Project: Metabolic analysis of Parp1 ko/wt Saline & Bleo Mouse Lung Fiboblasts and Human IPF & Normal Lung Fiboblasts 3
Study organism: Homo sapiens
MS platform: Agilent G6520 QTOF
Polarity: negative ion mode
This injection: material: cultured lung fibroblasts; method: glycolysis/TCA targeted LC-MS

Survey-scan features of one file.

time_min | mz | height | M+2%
16.84 | 322.047 | 9.3e2 | -
16.84 | 940.000 | 7.3e2 | -
16.86 | 212.955 | 9.6e2 | -
16.87 | 154.994 | 2.0e3 | -
16.87 | 274.024 | 1.2e3 | -
16.89 | 190.973 | 1.5e3 | -
16.89 | 379.067 | 1.3e3 | -
16.91 | 117.017 | 2.3e3 | -
16.91 | 115.075 | 1.3e3 | -
16.92 | 300.047 | 3.3e3 | -
16.92 | 536.070 | 1.2e3 | -
16.92 | 152.942 | 1.0e3 | -
16.92 | 308.991 | 8.8e2 | -
16.94 | 385.011 | 9.6e2 | -
16.94 | 258.038 | 7.9e2 | -
16.96 | 302.944 | 2.0e3 | -
16.96 | 536.080 | 1.3e3 | -
16.96 | 171.133 | 1.1e3 | -
16.96 | 401.013 | 1.0e3 | -
16.97 | 231.020 | 1.7e3 | -
16.97 | 288.967 | 1.2e3 | -
16.97 | 496.978 | 9.5e2 | -
16.97 | 542.063 | 8.4e2 | -
16.99 | 286.969 | 3.1e3 | -
16.99 | 459.029 | 2.6e3 | -
16.99 | 243.027 | 2.1e3 | -
17.01 | 959.986 | 1.5e3 | -
17.01 | 304.940 | 1.1e3 | -
17.01 | 285.098 | 1.0e3 | -
17.01 | 130.088 | 9.2e2 | -
17.01 | 481.007 | 9.0e2 | -
17.02 | 332.044 | 2.3e3 | -
17.02 | 526.994 | 1.9e3 | -
17.02 | 278.033 | 1.6e3 | -
17.02 | 311.014 | 1.4e3 | -
17.02 | 346.996 | 1.2e3 | -
17.02 | 136.985 | 1.0e3 | -
17.04 | 511.021 | 2.0e3 | -
17.04 | 686.139 | 1.4e3 | -
17.04 | 495.058 | 1.2e3 | -
17.04 | 322.999 | 1.0e3 | -
17.06 | 78.959 | 1.7e3 | -
17.06 | 560.076 | 1.3e3 | -
17.06 | 273.037 | 9.8e2 | -
17.06 | 364.941 | 8.9e2 | -
17.07 | 326.982 | 2.1e3 | -
17.07 | 241.216 | 1.4e3 | -
17.07 | 281.248 | 1.3e3 | -
17.07 | 174.042 | 1.2e3 | -
17.07 | 231.011 | 1.1e3 | -
17.07 | 264.038 | 1.0e3 | -
17.09 | 348.086 | 1.8e3 | -
17.09 | 706.992 | 1.7e3 | -
17.09 | 171.137 | 9.1e2 | -
17.09 | 285.102 | 7.5e2 | -
17.11 | 525.070 | 3.1e3 | -
17.11 | 431.032 | 1.3e3 | -
17.11 | 571.042 | 1.2e3 | -
17.11 | 390.913 | 9.2e2 | -
17.11 | 306.990 | 9.0e2 | -
17.11 | 408.976 | 8.9e2 | -
17.11 | 193.052 | 8.0e2 | -
17.12 | 394.945 | 3.3e3 | -
17.12 | 236.987 | 2.4e3 | -
17.12 | 305.042 | 2.4e3 | -
17.12 | 351.055 | 1.9e3 | -
17.12 | 319.040 | 1.3e3 | -
17.12 | 547.052 | 1.0e3 | -
17.12 | 358.990 | 9.9e2 | -
17.12 | 291.037 | 9.7e2 | -
17.12 | 223.012 | 8.9e2 | -
17.12 | 192.957 | 8.6e2 | -
17.12 | 306.986 | 8.4e2 | -
17.14 | 336.997 | 2.0e3 | -
17.14 | 341.020 | 1.9e3 | -
17.14 | 387.001 | 1.6e3 | -
17.14 | 296.977 | 1.1e3 | -
17.14 | 391.568 | 1.0e3 | -
17.14 | 630.945 | 8.1e2 | -
17.14 | 216.917 | 7.8e2 | -
17.14 | 392.908 | 7.2e2 | -
17.14 | 284.264 | 7.1e2 | -
17.16 | 281.002 | 1.9e3 | -
17.16 | 888.083 | 1.8e3 | -
17.16 | 160.962 | 1.4e3 | -
17.16 | 303.034 | 1.4e3 | -
17.16 | 839.013 | 1.3e3 | -
17.16 | 638.998 | 1.2e3 | -
17.16 | 654.972 | 1.0e3 | -
17.16 | 400.962 | 8.3e2 | -
17.16 | 384.987 | 7.8e2 | -
17.16 | 359.110 | 7.6e2 | -
17.16 | 192.883 | 7.2e2 | -
17.17 | 563.060 | 3.4e3 | -
17.17 | 378.970 | 3.3e3 | -
17.17 | 618.084 | 2.9e3 | -
17.17 | 290.035 | 2.7e3 | -
17.17 | 801.058 | 1.2e3 | -
17.17 | 676.950 | 1.0e3 | -
17.17 | 390.907 | 8.6e2 | -
17.19 | 983.999 | 1.5e3 | -
17.19 | 780.027 | 1.4e3 | -
17.19 | 494.045 | 1.4e3 | -
17.19 | 942.015 | 1.2e3 | 32
17.19 | 1005.971 | 9.7e2 | -
17.19 | 360.088 | 8.6e2 | -
17.21 | 429.019 | 2.2e3 | -
17.21 | 926.042 | 2.1e3 | -
17.21 | 614.962 | 1.2e3 | -
17.21 | 780.017 | 1.1e3 | -
17.21 | 190.035 | 8.4e2 | -
17.21 | 686.021 | 7.7e2 | -
17.21 | 616.961 | 7.7e2 | -
17.22 | 904.060 | 2.0e3 | 21
17.22 | 910.067 | 1.5e3 | -
17.22 | 817.035 | 1.4e3 | -
17.22 | 338.984 | 1.2e3 | -
17.22 | 147.036 | 9.0e2 | -
17.22 | 822.097 | 7.5e2 | -
17.24 | 334.951 | 2.5e3 | -
17.24 | 666.009 | 1.0e3 | -
17.24 | 869.033 | 7.6e2 | -
17.26 | 863.032 | 1.7e3 | -
17.26 | 900.989 | 1.3e3 | -
17.26 | 686.130 | 1.0e3 | -
17.26 | 703.986 | 9.6e2 | -
17.26 | 423.031 | 7.8e2 | -
17.26 | 722.951 | 7.7e2 | -
17.27 | 282.021 | 2.1e3 | -
17.27 | 885.012 | 1.6e3 | 24
17.27 | 701.992 | 1.5e3 | -
17.27 | 847.053 | 1.4e3 | -
17.27 | 620.029 | 1.3e3 | -
17.27 | 360.092 | 1.1e3 | -
17.27 | 246.971 | 8.9e2 | -
17.27 | 253.216 | 8.6e2 | -
17.27 | 324.045 | 7.9e2 | -
17.29 | 522.039 | 1.9e3 | -
17.29 | 359.120 | 1.7e3 | -
17.29 | 535.036 | 1.5e3 | -
17.29 | 382.097 | 1.3e3 | -
17.29 | 395.973 | 1.2e3 | -
17.29 | 380.000 | 1.1e3 | -
17.29 | 717.974 | 1.0e3 | -
17.29 | 666.018 | 9.3e2 | -
17.29 | 583.070 | 8.5e2 | -
17.29 | 284.267 | 8.4e2 | -
17.29 | 624.984 | 8.2e2 | -
17.29 | 719.966 | 8.0e2 | -
17.29 | 132.937 | 7.6e2 | -
17.31 | 604.016 | 1.9e3 | -
17.31 | 588.039 | 1.4e3 | -
17.31 | 664.116 | 1.3e3 | -
17.31 | 192.962 | 1.1e3 | -
17.31 | 989.035 | 1.0e3 | -
17.31 | 174.042 | 9.8e2 | -
17.31 | 951.090 | 9.5e2 | -
17.31 | 504.075 | 9.0e2 | -
17.31 | 678.934 | 8.0e2 | -
17.31 | 453.019 | 7.3e2 | -
17.32 | 676.934 | 1.1e3 | -
17.32 | 646.039 | 9.8e2 | -
17.32 | 1063.014 | 9.1e2 | -
17.32 | 662.956 | 8.9e2 | -
17.32 | 447.060 | 8.7e2 | -
17.32 | 360.000 | 8.3e2 | -
17.34 | 934.084 | 1.4e3 | -
17.34 | 660.960 | 1.4e3 | -
17.34 | 605.004 | 1.3e3 | -
17.34 | 691.088 | 1.2e3 | -
17.34 | 249.035 | 8.4e2 | -
17.34 | 397.971 | 8.2e2 | -
17.34 | 280.999 | 7.9e2 | -
17.34 | 856.984 | 7.7e2 | -
17.36 | 516.051 | 3.2e3 | -
17.36 | 669.105 | 2.6e3 | -
17.36 | 950.064 | 1.7e3 | -
17.36 | 991.092 | 1.5e3 | -
17.36 | 988.019 | 1.4e3 | -
17.36 | 975.122 | 1.0e3 | -
17.36 | 1029.052 | 9.3e2 | -
17.36 | 576.073 | 8.6e2 | -
17.37 | 196.061 | 1.4e3 | -
17.37 | 1013.080 | 1.2e3 | -
17.37 | 780.023 | 1.1e3 | -
17.37 | 132.940 | 9.4e2 | -
17.37 | 882.023 | 7.5e2 | -
17.39 | 972.045 | 1.8e3 | 29
17.39 | 308.075 | 9.7e2 | -
17.39 | 192.955 | 8.6e2 | -
17.39 | 450.036 | 7.3e2 | -
17.41 | 805.004 | 1.6e3 | -
17.41 | 653.137 | 1.2e3 | -
17.41 | 1100.111 | 1.2e3 | -
17.41 | 284.264 | 9.7e2 | -
17.41 | 426.007 | 9.1e2 | -
17.41 | 605.019 | 7.6e2 | -
17.41 | 142.019 | 7.4e2 | -
17.42 | 211.000 | 2.6e3 | -
17.42 | 789.031 | 2.2e3 | -
